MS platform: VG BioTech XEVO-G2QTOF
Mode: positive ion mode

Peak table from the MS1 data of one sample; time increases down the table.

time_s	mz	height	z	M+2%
512	114.016	1.4e2	-	-
512	91.504	2.2e2	-	-
512	148.061	1.3e2	-	-
512	112.518	3.2e2	-	-
512	110.020	2.5e2	-	-
512	130.009	1.7e2	-	-
512	178.989	1.3e2	-	-
512	140.997	1.6e2	-	-
512	143.959	1.2e2	-	-
513	141.982	2.5e2	-	-
513	251.203	1.3e2	-	-
513	223.989	3.0e2	-	-
513	110.017	2.3e2	-	-
514	111.520	4.2e2	-	-
514	91.501	2.6e2	-	-
514	171.149	2.1e2	-	-
514	280.235	1.6e2	-	-
514	182.990	1.4e2	-	-
514	213.148	1.6e2	-	-
514	279.233	4.1e2	-	-
514	171.152	1.4e2	-	-
514	160.982	1.2e2	-	-
515	251.188	1.2e2	-	-
515	223.987	2.2e2	-	-
515	182.961	1.7e2	-	-
515	190.963	1.6e2	-	-
515	140.994	1.5e2	-	-
515	176.091	1.5e2	-	-
515	130.966	1.2e2	-	-
515	281.249	2.7e2	-	-
515	157.999	1.3e2	-	-
515	156.992	2.3e2	-	-
515	227.200	2.0e2	-	-
516	141.986	3.0e2	-	-
516	85.077	1.7e2	-	-
516	284.914	1.2e2	-	-
516	165.989	1.3e2	-	-
516	142.993	1.2e2	-	-
516	195.169	1.2e2	-	-
516	186.982	3.7e2	-	-
